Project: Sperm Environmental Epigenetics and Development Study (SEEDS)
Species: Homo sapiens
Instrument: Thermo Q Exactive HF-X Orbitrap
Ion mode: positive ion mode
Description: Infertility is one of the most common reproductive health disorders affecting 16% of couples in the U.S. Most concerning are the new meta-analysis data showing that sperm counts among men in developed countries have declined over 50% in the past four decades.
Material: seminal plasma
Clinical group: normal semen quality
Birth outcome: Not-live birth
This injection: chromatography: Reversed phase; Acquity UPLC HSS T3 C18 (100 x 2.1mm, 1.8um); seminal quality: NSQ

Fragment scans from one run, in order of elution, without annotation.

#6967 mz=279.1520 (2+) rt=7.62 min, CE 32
strong (>30%): 60.0444 149.0234 270.1456
medium (5-30%): 106.0501 109.0632 110.0718 113.5161 151.0995 208.8801 232.9284 261.1443 261.6407 270.6456 468.5943

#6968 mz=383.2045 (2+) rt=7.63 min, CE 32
strong (>30%): 175.1190 243.1030 383.2057
medium (5-30%): 70.0656 72.0807 116.0707 158.0933 181.0620 225.0938 234.0990 286.1507 304.1632 311.0876 365.1940 374.1998 374.7018 433.2090 459.2203

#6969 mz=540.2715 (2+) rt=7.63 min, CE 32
strong (>30%): 84.0446 84.0810 86.0967 110.0712 120.0814 129.1022 531.2688
medium (5-30%): 102.0542 116.0709 136.0767 201.1245 302.8045 410.2100 501.2466 509.7562 531.7612 574.6153 804.4401

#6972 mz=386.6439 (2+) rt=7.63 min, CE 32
strong (>30%): 86.0964 132.1018
medium (5-30%): 74.0603 84.0447 156.0769 212.0130 283.0488 309.0645 347.1147 355.0336 364.1352 364.6299 365.1364 368.6957 386.6458
weak (<5%): 87.0998 258.0177 284.0375

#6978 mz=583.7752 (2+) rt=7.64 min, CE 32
strong (>30%): 110.0715 136.0753
medium (5-30%): 84.0445 86.0965 162.0913 165.0544 182.0814 209.1396 219.1130 253.0936 263.1391 384.1667 568.7640 572.7737 573.0219 573.2721 681.3312 681.6591

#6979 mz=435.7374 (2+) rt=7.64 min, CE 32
strong (>30%): 72.0808 212.1395 240.1345 403.2311 532.2720 631.3408
medium (5-30%): 70.0653 88.0390 113.0710 114.0553 152.0706 195.1133 201.1228 251.1396 274.1881 287.1344 405.7035 632.3479

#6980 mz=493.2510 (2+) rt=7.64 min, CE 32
strong (>30%): 72.0808 113.0710 212.1393 240.1341 532.2725 647.2998 746.3679
medium (5-30%): 70.0653 88.0393 114.0549 152.0709 187.1086 195.1135 239.1500 251.1395 463.2167 533.2740 747.3724

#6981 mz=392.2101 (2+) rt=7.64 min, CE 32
strong (>30%): 116.0708 120.0808 175.1190 225.0917 243.1042 263.1398 277.1177 311.0846 374.2013 383.2058 459.2245
medium (5-30%): 70.0655 149.0229 243.6063 304.1612 365.1937 374.7018 383.7051

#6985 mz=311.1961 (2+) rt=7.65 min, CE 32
strong (>30%): 256.1858 279.1873 288.1930 311.1978
medium (5-30%): 86.0967 110.0713 156.0779 247.1787 247.6777 256.6851 265.1906 265.6917 279.6851 288.6950 302.1887 302.6954
weak (<5%): 296.9132 402.3050

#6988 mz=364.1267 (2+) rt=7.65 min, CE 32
strong (>30%): 86.0964 110.0719 136.0768 195.0884
medium (5-30%): 52.3387 84.0439 86.5954 126.4040 132.1024 167.0935 299.0955 302.7745 332.0313 376.1570

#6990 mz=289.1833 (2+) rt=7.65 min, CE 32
strong (>30%): 84.0808 156.0770 255.6178 264.6236 280.1771 289.1792
medium (5-30%): 110.0719 121.1014 129.1024 201.5713 209.0930 231.1384 234.5938 271.1717 273.6290 280.6779 331.1229 456.1783

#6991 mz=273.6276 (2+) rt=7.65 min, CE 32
strong (>30%): 110.0710 156.0768 201.5704 234.5939 255.6169 258.9018 264.6138 331.1218 456.1833
medium (5-30%): 55.0546 202.9122 210.5768 218.8693 220.8835 243.5989 256.1189 313.1116 373.1701

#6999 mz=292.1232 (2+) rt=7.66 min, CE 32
strong (>30%): 86.0965 234.6104 292.1198 470.1556
medium (5-30%): 201.1205 225.0164 226.0926 235.1119 243.0287 243.6107 284.0885 302.0968 338.1025 355.1280 373.1297 381.1095 453.1318 471.1597

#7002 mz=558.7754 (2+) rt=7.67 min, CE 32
strong (>30%): 120.0813 369.1679 640.2816 850.4141
medium (5-30%): 86.0965 110.0714 249.1252 267.1333 320.6434 355.1735 369.6722 411.7175 412.2138 526.2342 612.2835 641.2797 822.4159 851.4302

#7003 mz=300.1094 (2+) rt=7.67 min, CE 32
strong (>30%): 86.0966 268.5934 277.1059 397.0760
medium (5-30%): 70.0290 88.0397 132.1015 141.0920 201.1254 211.1338 219.5959 268.1027 269.0941 277.6070 282.0494 291.0979 291.5963 302.0594

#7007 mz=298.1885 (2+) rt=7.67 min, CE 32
strong (>30%): 300.0624
medium (5-30%): 281.0496 282.0519 283.0389 284.0308 301.0616
weak (<5%): 55.9775 62.6489 86.4335 124.3322 216.5052 237.7973 253.8648 266.0188 298.1878 361.5066

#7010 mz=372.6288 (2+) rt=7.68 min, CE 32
strong (>30%): 337.1096 372.6299
medium (5-30%): 84.0445 86.0956 97.3276 136.0760 147.1721 247.1071 328.5973

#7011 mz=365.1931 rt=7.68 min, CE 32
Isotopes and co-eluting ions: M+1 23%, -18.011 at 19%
strong (>30%): 365.1922
medium (5-30%): 336.9291 347.1841
weak (<5%): 110.0707 218.8691

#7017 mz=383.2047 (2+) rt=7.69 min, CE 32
strong (>30%): 383.2000
medium (5-30%): 110.0716 156.0765 175.1186 233.5831 374.2018 418.2683

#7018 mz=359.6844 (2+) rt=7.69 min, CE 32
strong (>30%): 86.0965 87.0995 217.0826 218.0860 245.0761 246.0802
medium (5-30%): 84.0443 88.0382 98.1823 102.0550 136.0619 181.0620 182.0643 199.0724 200.0750 219.0869 247.0800 302.7927

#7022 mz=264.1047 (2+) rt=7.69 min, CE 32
strong (>30%): 86.0964 264.1043
medium (5-30%): 84.0437 88.0393 140.0012 206.5916 207.0851 215.5970 234.5861 255.0985 255.5942 271.0991 283.0236 299.0910 317.0990 412.1742 414.1178 432.1262

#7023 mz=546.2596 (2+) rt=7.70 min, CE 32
strong (>30%): 120.0813 201.1235 267.1340 399.1989 615.2477 825.3868
medium (5-30%): 86.0964 87.0554 110.0716 158.0925 186.0875 202.1264 229.1180 343.1597 356.6539 399.6964 414.1962 415.2019

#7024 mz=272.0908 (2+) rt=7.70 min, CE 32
strong (>30%): 86.0965
medium (5-30%): 69.0700 70.0284 88.0393 115.0754 202.9125 203.8832 210.0726 210.9800 219.0773 240.0837 240.5763 249.0884 257.9045 258.9001 272.0898 298.9958 317.0080

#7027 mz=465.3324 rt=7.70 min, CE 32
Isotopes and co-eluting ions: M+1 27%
strong (>30%): 465.3385
weak (<5%): 55.9471 70.0650 72.0810 110.0719 113.9447 114.0921 270.8114 276.1949 335.2363 352.2524 406.2993 447.3154

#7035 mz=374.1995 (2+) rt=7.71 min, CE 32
strong (>30%): 374.2037
medium (5-30%): 60.0810 70.0654 81.0698 85.0288 110.0715 112.0874 132.1020 135.1161 156.0777 215.1397 233.5820 268.1291 365.1932
weak (<5%): 54.7728 85.4748

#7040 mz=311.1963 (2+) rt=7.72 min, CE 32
strong (>30%): 265.1923 288.1940 296.9167 311.1953
medium (5-30%): 75.6099 86.0964 110.0717 146.9739 208.8849 218.8666 236.8803 256.1887 256.6853 279.1905 279.6902 284.8777 288.6973 302.1881

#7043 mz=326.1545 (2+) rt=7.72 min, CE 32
strong (>30%): 86.0966 326.1537
medium (5-30%): 84.0439 84.0808 260.6068 296.0920 317.1476 317.6430 346.1061 364.1153 538.2140
weak (<5%): 260.1955 261.1043 269.6089 270.1105 392.1171 409.1608 410.1205

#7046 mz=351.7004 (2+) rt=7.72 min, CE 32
strong (>30%): 72.0809 118.0864 130.0651 159.0918 269.1242 270.1590
medium (5-30%): 84.0441 84.0811 86.0968 132.0816 268.1399 279.1629 284.1573 286.1507 381.2255 399.2413 567.2997 585.3282

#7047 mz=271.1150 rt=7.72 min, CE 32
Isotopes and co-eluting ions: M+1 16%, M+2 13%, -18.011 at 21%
strong (>30%): 123.0408 197.0779 271.1177
medium (5-30%): 84.9591 86.0965 125.0217 127.0339 137.0565 186.1060 228.9118 256.9052

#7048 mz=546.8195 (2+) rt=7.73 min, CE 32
strong (>30%): 86.0965 120.0813 159.0765 537.8171 546.8187
medium (5-30%): 84.0809 87.0551 110.0712 129.1024 187.0713 201.1232 229.1179 267.1341 399.6911 444.2845 538.3155 616.2351 826.3630

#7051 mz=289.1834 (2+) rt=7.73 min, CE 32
strong (>30%): 84.0807 280.1777
medium (5-30%): 60.8310 123.0798 140.5757 231.1361 242.9341 271.1052 271.1656 280.6793 316.2276 468.3400

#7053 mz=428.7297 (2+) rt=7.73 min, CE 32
strong (>30%): 72.0809 212.1396 240.1339 274.1878 403.2295 518.2582 617.3280
medium (5-30%): 88.0392 113.0709 114.0552 152.0703 187.1069 195.1124 239.1510 251.1392 287.1364 398.6976 404.2359

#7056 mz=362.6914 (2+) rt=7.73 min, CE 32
strong (>30%): 86.0963 91.4464 138.0524 265.1134 345.1663

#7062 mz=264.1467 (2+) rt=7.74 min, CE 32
strong (>30%): 110.0718 255.1423 255.6426 264.1500
medium (5-30%): 81.0700 109.0648 116.0707 156.0781 164.0771 167.0919 204.1078 213.1113 216.1231 232.1387 232.6389 234.1171 241.1443 246.1412

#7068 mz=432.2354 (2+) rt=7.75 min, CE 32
strong (>30%): 432.2359
medium (5-30%): 84.0814 86.0968 110.0712 186.7394 207.3555 215.6843 272.1635 302.7932 359.5768 370.2363 388.2437 525.8907

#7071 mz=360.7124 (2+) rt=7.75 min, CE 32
strong (>30%): 61.9494 86.0959 110.0713 136.0616 148.4606 156.0757 302.7848 345.6689

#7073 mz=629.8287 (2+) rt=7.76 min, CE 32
strong (>30%): 110.0715 120.0810 129.1024 136.0759
medium (5-30%): 101.0711 102.0550 181.0615 195.0852 208.1073 226.1177 233.1644 245.0776 620.7969 694.3596 694.8608 743.9030 744.3906 801.7420

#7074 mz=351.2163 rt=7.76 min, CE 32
strong (>30%): 72.0810 81.0703 110.0719 156.0774 159.0913 202.8753 218.8676 269.1299 315.1951 336.9354 351.2178
medium (5-30%): 105.0700 118.0860 241.1154 322.9572 333.2135

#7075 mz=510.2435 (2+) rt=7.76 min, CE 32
strong (>30%): 445.2900 491.2948 492.2973
medium (5-30%): 86.0968 110.0714 156.0768 157.0797 158.0931 175.1187 427.2796 428.2661 446.2914 501.7430
weak (<5%): 111.0743 112.0873 115.0866 444.2844 474.2900

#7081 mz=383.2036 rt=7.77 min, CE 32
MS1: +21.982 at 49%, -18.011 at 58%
strong (>30%): 383.2051
weak (<5%): 110.0718 135.0347 175.1186 302.7811

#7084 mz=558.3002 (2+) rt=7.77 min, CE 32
strong (>30%): 86.0964 133.0609 204.0981
medium (5-30%): 84.0444 87.0552 101.0709 102.0552 110.0715 136.0754 185.1651 187.0714 212.1030 213.0873 213.1593 231.0970 360.1442 700.3643 813.4385

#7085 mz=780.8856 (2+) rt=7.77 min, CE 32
strong (>30%): 110.0715 120.0810 129.1024 780.8849
medium (5-30%): 136.0757 167.0924 195.0863 384.2148 398.2077 771.8757 776.1021 776.3833 776.6383 776.8980 777.1491 997.9763 998.4822 1062.5105

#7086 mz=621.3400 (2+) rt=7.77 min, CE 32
strong (>30%): 129.1023 621.3406
medium (5-30%): 86.0964 102.0550 110.0714 130.0500 147.0765 186.1237 197.1289 234.1084 240.1341 419.2249 548.2729 577.3343 595.3450 647.3364
weak (<5%): 217.0816 694.4095

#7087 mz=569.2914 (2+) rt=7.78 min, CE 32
strong (>30%): 84.0445 86.0965 101.0709 110.0716 133.0610 185.1648 213.1594 454.2111 797.3679 925.4225
medium (5-30%): 120.0807 129.1019 201.1262 204.0977 560.3035 798.3636 908.4036 926.4117

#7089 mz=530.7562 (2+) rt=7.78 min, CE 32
strong (>30%): 86.0965 141.0660 159.0925 183.0768 188.0707 200.1035 205.0971 228.0979 375.2153 521.7538 522.2462 530.7570 603.3273 732.3654 833.4141
medium (5-30%): 84.0445 507.2387 522.7446

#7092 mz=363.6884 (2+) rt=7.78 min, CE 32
strong (>30%): 110.0712 122.0702 136.0762 167.0929 178.0609 195.0885 345.6783 376.1620
medium (5-30%): 66.8460 84.0439 302.7733 319.1475 336.6726

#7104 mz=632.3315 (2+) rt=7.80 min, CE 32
strong (>30%): 632.3319
medium (5-30%): 129.1023 240.1344 669.3186 782.4036
weak (<5%): 102.0552 110.0713 129.0659 130.0501 147.0766 197.1284 256.0910 441.2061 570.2493 595.3448 623.3349 623.8261 1030.5557

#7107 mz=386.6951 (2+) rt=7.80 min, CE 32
strong (>30%): 84.0445 86.0966 101.0712 132.1022 197.1287 298.1421
medium (5-30%): 60.9723 87.2868 129.0657 156.0760 156.1031 213.1250 218.7997 241.1182 243.1344 257.1160 265.6346 313.1899

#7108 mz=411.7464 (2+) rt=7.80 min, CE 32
strong (>30%): 86.0964 294.1705 295.1739 393.2292 394.2504 592.3949
medium (5-30%): 74.0596 81.0696 84.0444 102.0541 108.6371 110.0710 122.6975 153.7305 203.1021 231.0991 249.1673 402.7408

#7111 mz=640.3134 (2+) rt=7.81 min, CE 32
strong (>30%): 640.3145
medium (5-30%): 110.0715 120.0809 129.1026 136.0755 523.7645 576.2773 631.3078 631.8055 632.2986
weak (<5%): 101.0707 233.1648 347.1847 524.2688 765.7158 766.0496 766.3861 814.7433

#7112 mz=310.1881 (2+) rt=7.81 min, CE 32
strong (>30%): 110.0714 156.0770 278.1803 287.1861 310.1909
medium (5-30%): 227.1480 246.1721 255.1766 255.6795 264.1840 269.1738 278.6806 284.8823 287.6867 296.9205 301.1823 301.6852
weak (<5%): 130.0521

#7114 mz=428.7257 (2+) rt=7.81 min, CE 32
strong (>30%): 72.0811 84.0445 84.0811 86.0968 102.0556 129.0674 129.1028 148.0427 197.1287 271.1718 289.1817 410.1961
medium (5-30%): 130.0503 131.0868 169.1016 231.1376 421.8753 422.2087

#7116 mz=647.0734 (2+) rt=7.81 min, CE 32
strong (>30%): 110.0714 120.0808 129.1024 136.0761 187.1080 532.2728 596.7877
medium (5-30%): 101.0710 102.0553 186.1249 233.1652 416.1854 551.2631 587.7803 597.2889 638.8005 639.2927 694.3600

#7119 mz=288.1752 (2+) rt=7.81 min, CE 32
strong (>30%): 87.0554 217.6445 226.6487 249.6523
medium (5-30%): 84.0806 99.0077 99.0445 135.5833 199.1470 203.6473 209.1306 218.1422 227.1514 230.1357 250.1548 415.2919 461.3059 462.3006

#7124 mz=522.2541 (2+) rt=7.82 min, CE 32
strong (>30%): 212.1401 256.1288 532.2739 661.3160 760.3851
medium (5-30%): 157.0616 201.1234 211.1074 229.1186 239.1028 239.1524 240.1353 251.1393 284.1236 416.1763 433.2031 662.3177 761.3853

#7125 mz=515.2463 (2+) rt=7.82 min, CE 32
strong (>30%): 72.0809 256.1287 532.2723 647.3008 746.3688
medium (5-30%): 152.0704 157.0607 187.1088 212.1398 239.1014 239.1503 240.1354 284.1227 416.1771 433.2076 533.2742 648.3038 747.3738

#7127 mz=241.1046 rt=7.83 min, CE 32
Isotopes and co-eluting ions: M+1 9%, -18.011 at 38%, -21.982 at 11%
strong (>30%): 241.1056
medium (5-30%): 105.0335 183.9127 201.9219 227.0193 227.9367 229.0011
weak (<5%): 55.9347 84.9592 160.8988 181.0488 196.9182 208.9483 211.0283 223.1592 226.0632 226.9202 229.9154

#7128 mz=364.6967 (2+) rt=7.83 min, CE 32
strong (>30%): 110.0713 136.0755 195.0882 337.6812 376.1634
medium (5-30%): 81.0701 107.0860 165.0541 167.0921 178.0614 182.0799 299.2026 323.6862 338.1841 346.6806 347.1894 408.2603 617.3304

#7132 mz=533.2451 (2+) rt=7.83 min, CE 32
strong (>30%): 511.2502 511.7513
medium (5-30%): 110.0718 212.1398 240.1355 446.7312 447.2299
weak (<5%): 84.0449 86.0963 120.0812 129.1021 136.0760 382.2071 490.2278 511.5903 512.2375 515.2655 999.4990

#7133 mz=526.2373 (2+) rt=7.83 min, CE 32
strong (>30%): 504.2424 504.7409
medium (5-30%): 84.0443 84.0804 86.0966 110.0714 129.1024 201.1236 212.1401 439.7212 476.2084 521.5067 521.7633 522.0101 532.2701
weak (<5%): 209.1402 239.1519 403.2181
